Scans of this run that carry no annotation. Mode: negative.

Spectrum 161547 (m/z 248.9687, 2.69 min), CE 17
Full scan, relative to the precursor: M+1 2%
160.1675 3
195.0164 1
210.9852 1
248.9677 100

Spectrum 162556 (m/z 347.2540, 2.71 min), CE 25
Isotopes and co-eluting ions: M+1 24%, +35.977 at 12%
119.0142 55
122.0681 92
153.9920 82
154.9882 59
180.0926 98
184.9776 60
237.0166 55
241.0148 57
257.9819 62
271.1665 58
284.0145 57
293.1768 76
305.0173 68
328.9682 100

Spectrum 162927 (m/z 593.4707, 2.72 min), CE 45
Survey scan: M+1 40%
171.1005 50
183.0997 22
279.2267 100
281.2449 40
297.2379 86
298.2423 20
313.2337 32
315.2500 84
557.4432 24
558.4494 20
559.4613 27
575.4594 40
577.4703 35
593.4668 25

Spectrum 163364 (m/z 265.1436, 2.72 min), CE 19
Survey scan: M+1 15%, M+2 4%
109.0258 4
111.0038 13
112.9810 7
121.9991 3
135.0288 4
145.0650 5
146.8652 4
159.0334 10
207.0873 7
211.9987 7
218.9822 4
223.1643 4
253.9948 4
265.1418 100

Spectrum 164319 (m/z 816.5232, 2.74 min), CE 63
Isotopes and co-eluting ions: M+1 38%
152.9938 6
167.1062 5
168.0392 37
224.0659 11
255.2277 98
256.2332 12
279.2280 100
280.2300 13
281.2430 26
283.2607 18
303.2282 38
304.2338 11
305.2431 37
306.2440 6

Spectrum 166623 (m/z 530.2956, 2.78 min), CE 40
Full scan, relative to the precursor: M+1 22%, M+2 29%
152.9930 3
168.0387 2
224.0631 11
255.2289 100
256.2318 16

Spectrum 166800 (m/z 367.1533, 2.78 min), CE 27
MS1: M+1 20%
108.9823 3
115.0363 3
166.9628 3
174.9982 4
192.9873 5
216.9865 2
217.9840 3
287.1624 3
307.1166 3
330.9955 3
347.9631 3
348.9628 3
351.2774 4
367.1526 100

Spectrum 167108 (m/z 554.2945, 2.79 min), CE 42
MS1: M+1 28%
112.9818 3
152.9926 13
168.0394 5
169.0353 2
224.0639 25
225.0670 2
242.0742 3
279.2283 100
280.2320 25
281.2437 61
282.2458 13
283.2592 45
495.4500 3
539.4481 5

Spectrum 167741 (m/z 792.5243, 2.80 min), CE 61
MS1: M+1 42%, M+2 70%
132.9711 2
168.0396 21
169.0397 3
224.0646 5
255.2286 67
256.2306 6
279.2278 100
280.2312 19
281.1985 2
281.2429 45
282.2466 5
283.2581 4
303.2298 2
396.9808 2

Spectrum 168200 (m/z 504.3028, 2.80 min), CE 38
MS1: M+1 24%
152.9922 12
168.0394 16
204.9875 4
224.0646 24
227.1972 5
242.0748 7
279.1826 4
279.2286 100
280.2296 23
281.2436 74
282.2481 12
283.2583 63
404.9707 4
467.3741 4

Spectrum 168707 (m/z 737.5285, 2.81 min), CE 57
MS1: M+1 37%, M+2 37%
112.9815 3
168.0399 100
256.2292 2
687.5264 2

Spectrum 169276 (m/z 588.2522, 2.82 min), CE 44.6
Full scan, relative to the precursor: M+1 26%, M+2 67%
168.0360 51
170.8820 50
171.0996 56
205.1815 39
224.0648 100
247.2021 43
255.2242 49
282.0111 41
295.2217 70
303.2294 53
310.2072 40
330.9731 51
419.3424 58
573.4435 81

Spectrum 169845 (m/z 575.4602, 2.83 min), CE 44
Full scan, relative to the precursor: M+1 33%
168.0388 23
210.1197 14
224.0664 62
279.2277 50
281.2432 21
295.2215 26
297.2372 30
298.2423 13
303.2282 100
497.4643 12
541.4512 16
542.4537 12
557.4412 30
559.4671 28

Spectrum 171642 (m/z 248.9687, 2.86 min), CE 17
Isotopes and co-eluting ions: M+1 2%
165.9834 2
208.0932 2
248.9682 100

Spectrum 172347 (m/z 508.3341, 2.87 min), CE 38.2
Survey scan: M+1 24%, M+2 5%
141.1083 2
155.1414 3
168.0369 4
224.0641 14
253.0229 2
283.2101 3
283.2595 100
284.2644 17
285.2639 3
313.2182 3
350.9443 3
364.9753 2
388.9669 2
439.9733 3

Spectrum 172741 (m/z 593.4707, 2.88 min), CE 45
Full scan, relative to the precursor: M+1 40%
127.1104 20
171.0981 45
279.2282 99
281.2456 20
295.2234 32
297.2386 71
313.2332 28
315.2490 100
557.4499 39
559.4651 23
560.4732 20
575.4561 36
577.4731 50
593.4731 22

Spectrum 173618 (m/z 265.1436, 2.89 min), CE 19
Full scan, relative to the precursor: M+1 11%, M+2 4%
101.0201 7
111.0079 5
161.0279 5
180.9833 6
182.9826 6
183.0011 5
187.9903 4
209.0085 3
209.0855 3
219.0018 4
224.0773 4
225.0773 3
237.1238 3
265.1431 100

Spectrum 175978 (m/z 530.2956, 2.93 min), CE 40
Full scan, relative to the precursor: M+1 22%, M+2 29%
168.0387 4
224.0647 9
255.2288 100
256.2337 15

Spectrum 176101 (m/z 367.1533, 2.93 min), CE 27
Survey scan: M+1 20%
119.0138 2
121.0129 5
126.0159 4
130.0741 2
134.9843 3
230.0092 2
260.9876 2
264.9854 2
271.9859 3
279.1414 3
293.9884 4
309.1703 2
323.3183 3
367.1518 100

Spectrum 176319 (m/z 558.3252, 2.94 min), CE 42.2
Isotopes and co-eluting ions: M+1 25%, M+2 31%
152.9914 3
168.0384 7
224.0656 11
242.0762 4
281.2421 8
282.2453 5
283.2590 100
284.2614 20
541.4444 2

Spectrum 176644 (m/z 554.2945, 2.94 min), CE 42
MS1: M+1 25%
152.9922 10
168.0397 11
224.0652 24
242.0777 5
279.2283 100
280.2312 29
281.2431 74
282.2469 16
283.2599 43
476.9677 2
495.4489 5
500.3043 2
539.4391 7

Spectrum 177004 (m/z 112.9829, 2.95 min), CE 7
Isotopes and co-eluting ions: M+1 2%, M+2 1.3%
112.9850 100

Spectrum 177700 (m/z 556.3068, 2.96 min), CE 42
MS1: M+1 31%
152.9932 5
168.0394 5
224.0652 14
279.2272 13
280.2334 3
281.2431 37
282.2467 13
283.2592 100
284.2627 17

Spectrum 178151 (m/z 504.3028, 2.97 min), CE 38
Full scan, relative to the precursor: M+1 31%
152.9934 5
168.0392 15
223.0110 6
224.0640 27
227.1878 8
279.2274 100
280.2309 41
281.2435 88
282.2463 21
283.2124 6
283.2585 63
293.1649 5
443.4207 7
487.4084 5

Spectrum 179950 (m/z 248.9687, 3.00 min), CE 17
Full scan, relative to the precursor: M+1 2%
154.9708 2
199.0380 2
214.0129 1
229.9884 1
248.9682 100

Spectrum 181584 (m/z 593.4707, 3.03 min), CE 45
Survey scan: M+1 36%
171.1000 49
201.1077 26
277.2138 31
279.2282 100
295.2219 27
297.2378 91
313.2343 25
315.2494 79
316.2511 42
557.4537 20
575.4598 30
576.4658 27
577.4753 58
578.4794 25

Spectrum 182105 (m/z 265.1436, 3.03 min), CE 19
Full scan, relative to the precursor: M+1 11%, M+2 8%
110.0207 6
111.0050 10
119.0140 5
128.9767 6
132.9866 5
154.9924 4
168.0307 4
189.0178 5
197.0528 6
208.9959 4
216.9817 8
223.1539 4
229.0138 4
265.1428 100

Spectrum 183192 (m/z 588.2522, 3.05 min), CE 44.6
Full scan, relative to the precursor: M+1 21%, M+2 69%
112.9838 63
157.0073 45
157.0821 41
159.9998 56
167.0302 42
224.0665 66
248.9403 39
255.2325 100
277.2134 58
305.2392 44
314.9663 48
438.9582 40
573.3843 42
573.4539 39

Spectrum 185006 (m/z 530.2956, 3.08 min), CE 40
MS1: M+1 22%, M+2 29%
168.0394 3
224.0633 6
242.0761 2
255.2284 100
256.2326 15

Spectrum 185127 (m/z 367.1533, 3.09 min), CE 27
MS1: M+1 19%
130.0479 3
136.9535 4
138.0518 3
151.0000 2
183.0036 3
187.0943 1
205.1354 2
209.1496 4
243.9931 1
265.9669 2
304.9785 3
313.1565 2
331.2483 2
367.1536 100

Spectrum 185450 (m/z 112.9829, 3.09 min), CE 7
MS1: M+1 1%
112.9809 100

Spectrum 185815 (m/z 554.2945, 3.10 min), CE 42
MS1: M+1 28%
152.9922 5
168.0395 9
224.0646 16
242.0738 4
266.9798 2
279.2280 100
280.2307 27
281.2433 60
282.2464 11
283.2584 41
364.9901 2
378.9906 2
495.4454 5
539.4374 2

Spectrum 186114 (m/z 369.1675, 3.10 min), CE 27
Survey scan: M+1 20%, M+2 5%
112.9804 2
125.8714 2
160.0177 2
182.9940 2
240.9947 1
242.0444 2
247.0820 2
260.8717 1
267.9866 2
273.1817 2
311.1387 2
311.1629 4
348.9642 2
369.1675 100

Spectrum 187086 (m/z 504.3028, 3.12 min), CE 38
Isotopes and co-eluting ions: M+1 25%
108.9886 4
152.9926 10
168.0402 8
194.0544 4
224.0641 22
227.1942 9
228.2014 4
279.2285 100
280.2306 16
281.2438 74
282.2473 10
283.2573 49
333.9702 4
487.4062 6

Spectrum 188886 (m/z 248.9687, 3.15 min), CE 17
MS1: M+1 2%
121.0290 2
163.0162 1
180.9960 1
185.9948 1
248.9684 100

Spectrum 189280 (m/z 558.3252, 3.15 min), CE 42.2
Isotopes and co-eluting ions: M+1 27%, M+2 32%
152.9918 8
168.0380 2
224.0649 18
242.0740 2
281.2438 12
282.2462 5
283.2586 100
284.2635 23
496.4532 2

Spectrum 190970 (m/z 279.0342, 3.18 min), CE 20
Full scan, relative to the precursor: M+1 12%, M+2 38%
110.0221 100
110.9910 18
111.0161 55
112.0192 29
117.0176 23
128.9840 23
140.0237 40
152.0290 54
153.0351 27
175.0458 18
193.0502 19
200.0515 80
210.9916 40
243.0595 59

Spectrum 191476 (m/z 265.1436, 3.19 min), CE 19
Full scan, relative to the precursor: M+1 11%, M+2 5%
101.0209 23
110.9877 8
111.0057 25
112.0063 5
115.8919 15
119.9503 6
132.9853 10
142.9924 6
178.9912 5
181.0000 6
201.1073 8
207.0799 6
249.0669 7
265.1451 100

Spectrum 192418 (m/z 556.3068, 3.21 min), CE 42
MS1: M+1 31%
152.9921 9
168.0394 9
224.0654 18
242.0772 5
279.2281 23
280.2316 5
281.2443 61
282.2465 9
283.2588 100
284.2629 21
539.4373 2
541.4521 2

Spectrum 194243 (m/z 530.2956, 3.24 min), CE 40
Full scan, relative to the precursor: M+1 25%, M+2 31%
152.9939 2
168.0379 3
224.0660 13
255.2283 100
256.2313 19

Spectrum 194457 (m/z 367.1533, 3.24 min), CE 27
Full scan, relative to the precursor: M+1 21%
126.9048 2
163.0357 6
168.1674 2
170.9818 2
192.9653 6
200.1737 4
205.1504 7
238.9827 5
296.1652 5
302.9873 5
309.1644 6
311.1638 10
326.9693 3
367.1529 100

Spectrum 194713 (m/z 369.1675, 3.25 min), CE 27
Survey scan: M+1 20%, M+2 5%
111.0420 2
126.9052 2
169.1609 2
192.9846 2
199.9912 3
208.9126 2
221.9960 2
254.9978 2
292.9820 2
311.1610 6
312.9842 2
313.1583 3
329.9735 2
369.1683 100

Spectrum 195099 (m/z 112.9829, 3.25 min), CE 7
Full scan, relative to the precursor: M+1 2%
112.9841 100

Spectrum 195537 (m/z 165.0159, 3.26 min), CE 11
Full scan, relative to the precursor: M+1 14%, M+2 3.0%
116.9941 19
121.0259 100
122.0222 10
123.0320 22
124.0033 4
125.0246 8
132.8447 12
165.0164 22

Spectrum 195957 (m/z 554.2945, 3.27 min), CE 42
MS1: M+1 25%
112.9848 2
152.9919 6
168.0405 8
224.0657 23
242.0765 3
279.2276 100
280.2312 37
281.2439 64
282.2460 12
283.2596 42
375.2852 2
495.4478 3

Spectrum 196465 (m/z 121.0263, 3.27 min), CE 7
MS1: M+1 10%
121.0280 100

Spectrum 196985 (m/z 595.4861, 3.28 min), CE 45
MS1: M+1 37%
102.9550 18
141.1257 15
157.1189 18
171.0982 16
279.2271 100
280.2295 25
297.2359 56
313.2344 24
315.2499 66
373.3387 15
515.4771 31
559.4632 28
577.4712 30
595.4843 46

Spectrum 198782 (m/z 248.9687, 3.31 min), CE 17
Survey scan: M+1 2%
164.9889 1
188.9843 1
248.9678 100

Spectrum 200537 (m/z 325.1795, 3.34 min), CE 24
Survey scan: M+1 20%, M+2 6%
101.0045 5
112.9811 9
165.9971 4
183.0084 45
184.0144 15
197.0239 9
198.0268 5
201.8978 3
238.0462 5
239.0482 3
240.9801 3
286.9806 3
293.1477 3
325.1801 100

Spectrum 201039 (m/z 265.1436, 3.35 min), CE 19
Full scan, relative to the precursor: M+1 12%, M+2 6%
101.0212 3
111.0055 12
155.1410 11
161.0765 2
182.9734 5
189.0177 6
192.9759 5
202.9916 4
207.0826 9
216.9762 3
221.1290 4
227.0040 5
244.9404 3
265.1412 100

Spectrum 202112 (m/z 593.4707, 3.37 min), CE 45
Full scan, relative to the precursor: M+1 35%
171.0987 13
201.1108 13
279.2297 42
281.2423 18
295.2214 13
297.2372 48
313.2313 30
315.2468 100
559.4659 19
560.4694 13
575.4619 12
577.4698 23
578.4769 25
593.4722 16

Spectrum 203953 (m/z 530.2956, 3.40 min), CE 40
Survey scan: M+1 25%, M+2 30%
152.9942 4
168.0405 6
224.0646 8
255.2289 100
256.2307 14

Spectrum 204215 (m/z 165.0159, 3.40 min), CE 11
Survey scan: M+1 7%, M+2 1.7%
116.9908 29
121.0284 100
122.0221 14
131.8873 8
132.8620 25
165.0158 17

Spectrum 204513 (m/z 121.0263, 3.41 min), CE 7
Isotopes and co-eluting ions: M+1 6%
121.0277 100

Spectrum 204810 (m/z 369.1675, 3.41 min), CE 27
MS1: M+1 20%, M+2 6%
145.0465 4
154.9809 5
204.9807 3
241.9903 3
242.9820 5
259.0283 5
297.9459 3
311.1656 7
313.1689 3
330.9820 3
332.0164 3
340.9714 4
353.2376 3
369.1674 100

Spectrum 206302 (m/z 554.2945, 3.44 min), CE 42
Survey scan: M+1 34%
118.9911 2
134.9806 3
152.9936 6
168.0413 7
224.0652 23
242.0777 9
279.2279 100
280.1712 2
280.2309 27
281.2425 50
282.2490 12
283.2605 38
334.9789 2
539.4433 4

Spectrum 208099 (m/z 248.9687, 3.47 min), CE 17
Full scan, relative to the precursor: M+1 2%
110.0426 1
202.9916 2
248.9686 100

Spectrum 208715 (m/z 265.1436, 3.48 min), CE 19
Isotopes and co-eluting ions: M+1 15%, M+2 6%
101.0199 8
109.0078 4
111.0057 15
141.0132 4
161.0884 4
164.0245 3
181.0506 5
200.9825 4
207.0844 10
211.0117 4
222.1087 6
224.0706 4
244.9986 5
265.1437 100

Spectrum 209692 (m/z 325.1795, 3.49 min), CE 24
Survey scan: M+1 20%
119.0481 4
122.0300 6
169.9957 5
183.0090 58
184.0145 18
201.9010 3
208.0632 4
212.0499 4
238.0470 21
242.0179 3
255.9606 5
292.9799 4
316.1088 3
325.1783 100

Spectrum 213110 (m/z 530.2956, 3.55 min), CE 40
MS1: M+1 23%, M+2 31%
152.9920 3
224.0669 12
255.2285 100
256.2318 16

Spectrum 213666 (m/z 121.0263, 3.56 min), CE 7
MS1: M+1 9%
121.0088 23
121.0267 100
121.2195 15

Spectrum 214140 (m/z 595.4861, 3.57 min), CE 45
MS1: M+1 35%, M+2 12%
112.9809 21
201.1071 24
279.2277 80
280.2282 20
281.2411 71
295.2199 32
297.2382 31
298.2419 21
313.2314 44
315.2502 100
559.4677 41
577.4757 50
578.4767 40
595.4846 44

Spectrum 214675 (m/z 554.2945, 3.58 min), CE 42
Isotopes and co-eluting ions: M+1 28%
109.0629 2
152.9908 4
168.0371 7
196.9999 3
224.0657 22
242.0748 4
279.2283 100
280.1935 3
280.2308 22
281.2433 65
282.2212 3
282.2412 12
283.2597 52
495.4445 3

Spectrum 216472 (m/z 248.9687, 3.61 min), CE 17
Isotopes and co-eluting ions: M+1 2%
185.9664 3
205.1555 1
248.9675 100

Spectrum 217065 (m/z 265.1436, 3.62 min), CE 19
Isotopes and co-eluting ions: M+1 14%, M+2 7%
101.0198 18
111.0053 5
112.0095 5
116.9001 5
116.9907 6
118.0264 5
122.0229 5
129.0504 5
152.9923 6
163.0573 5
202.0056 5
207.0803 6
213.0246 5
265.1430 100

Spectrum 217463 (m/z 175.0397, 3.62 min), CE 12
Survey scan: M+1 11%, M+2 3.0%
101.0040 12
102.9732 4
117.0015 5
119.0147 11
122.9470 4
129.0358 7
130.0267 7
131.0130 6
132.9942 11
133.9910 6
137.9905 4
138.9294 8
145.0303 3
175.0402 100

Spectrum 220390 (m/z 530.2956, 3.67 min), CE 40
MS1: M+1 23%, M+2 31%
168.0384 3
224.0660 10
255.2281 100
256.2309 22

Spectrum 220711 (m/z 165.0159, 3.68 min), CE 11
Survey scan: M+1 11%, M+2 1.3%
121.0011 15
121.0274 100
122.0301 50
132.8652 13

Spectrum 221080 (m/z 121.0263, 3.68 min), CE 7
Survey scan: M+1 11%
121.0262 100

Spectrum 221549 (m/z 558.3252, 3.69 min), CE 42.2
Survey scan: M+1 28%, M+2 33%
152.9923 6
168.0395 7
224.0277 2
224.0649 17
225.0677 2
281.2428 10
282.2469 3
283.2207 8
283.2601 100
284.2626 30
285.2676 3
383.9684 2
392.9658 2

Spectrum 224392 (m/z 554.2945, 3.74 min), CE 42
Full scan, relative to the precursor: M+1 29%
109.0279 3
113.0222 3
152.9923 9
168.0396 8
168.0623 2
224.0647 18
242.0770 7
255.2269 3
279.2286 100
280.2310 13
281.2426 48
282.2469 9
283.2588 36
497.2863 3

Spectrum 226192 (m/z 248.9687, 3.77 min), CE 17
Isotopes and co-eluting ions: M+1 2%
135.0126 1
217.9673 1
220.0439 1
248.9690 100

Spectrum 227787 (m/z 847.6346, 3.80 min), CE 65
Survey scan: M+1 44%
168.0394 100
169.0426 4
797.6441 2

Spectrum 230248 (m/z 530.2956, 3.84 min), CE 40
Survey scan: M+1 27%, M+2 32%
152.9919 3
168.0391 4
224.0650 9
255.2289 100
256.2328 18
257.2381 3

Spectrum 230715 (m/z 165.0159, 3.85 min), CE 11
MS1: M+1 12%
121.0263 100
121.1122 5
122.0226 18
132.8579 14
150.9449 4
165.0199 5

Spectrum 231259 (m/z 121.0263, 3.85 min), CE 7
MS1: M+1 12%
120.2797 8
121.0013 45
121.0259 100

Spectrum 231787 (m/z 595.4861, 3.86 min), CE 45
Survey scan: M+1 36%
141.1253 43
155.1405 29
171.0992 47
183.9967 28
279.2285 100
297.2388 48
298.2415 51
313.2325 52
315.2466 88
515.4791 40
541.4517 33
559.4663 40
577.4685 79
595.4850 52

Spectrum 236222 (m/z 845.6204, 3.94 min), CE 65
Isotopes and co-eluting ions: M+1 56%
168.0399 100
169.0423 6

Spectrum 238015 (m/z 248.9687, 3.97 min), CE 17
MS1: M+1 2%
132.9246 1
161.9933 1
206.0041 1
248.9679 100

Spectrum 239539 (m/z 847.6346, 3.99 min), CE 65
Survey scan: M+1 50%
168.0398 100
169.0416 2

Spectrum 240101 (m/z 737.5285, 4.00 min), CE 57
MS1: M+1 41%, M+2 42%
168.0397 100
169.0416 7
687.5331 2

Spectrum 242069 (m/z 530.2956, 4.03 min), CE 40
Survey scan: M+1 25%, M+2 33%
152.9921 3
168.0399 6
224.0655 10
255.2284 100
256.2323 12

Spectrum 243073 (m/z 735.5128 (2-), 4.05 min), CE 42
168.0396 100
169.0426 4
685.5205 11
686.5248 6
687.5361 59
688.5396 16

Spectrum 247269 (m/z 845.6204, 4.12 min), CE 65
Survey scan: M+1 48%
168.0398 100
169.0420 3

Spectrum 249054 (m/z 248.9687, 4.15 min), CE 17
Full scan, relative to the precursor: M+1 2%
150.0346 2
172.9865 1
184.9942 1
202.0105 1
248.9686 100

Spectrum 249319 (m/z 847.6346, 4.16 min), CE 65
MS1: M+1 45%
168.0396 100
169.0423 4

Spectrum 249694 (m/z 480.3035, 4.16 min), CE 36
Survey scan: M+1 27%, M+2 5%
108.9859 3
119.0839 3
152.9922 6
168.0394 5
224.0449 3
224.0647 6
229.0018 3
255.2289 100
255.9940 3
256.2321 17
257.2359 2
281.0141 2
421.3611 3
438.0911 3

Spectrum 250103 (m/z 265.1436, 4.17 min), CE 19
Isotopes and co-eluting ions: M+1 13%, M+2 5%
102.0269 6
105.0311 5
111.0076 24
123.0789 7
150.0542 9
169.0342 5
185.9664 7
188.0761 7
194.0243 5
205.0357 5
216.9609 8
224.0705 7
246.9992 7
265.1443 100

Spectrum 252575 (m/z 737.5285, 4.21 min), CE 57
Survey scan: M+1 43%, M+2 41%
168.0397 100
169.0437 5
687.5332 3

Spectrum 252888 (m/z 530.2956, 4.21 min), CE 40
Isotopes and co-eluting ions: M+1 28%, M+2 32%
152.9933 4
168.0392 4
224.0630 8
255.2287 100
256.2308 12
257.2363 2

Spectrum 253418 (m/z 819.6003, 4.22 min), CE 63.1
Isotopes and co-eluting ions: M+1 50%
168.0397 100
169.0418 5
279.2258 4
771.6274 3

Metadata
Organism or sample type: Homo sapiens
Mass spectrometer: Agilent 6550 QTOF
This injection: clinical group: unexplained infertility; method: HILIC negative mode; material: follicular fluid; fertility status: UI; sample source: Follicular fluid
Dataset: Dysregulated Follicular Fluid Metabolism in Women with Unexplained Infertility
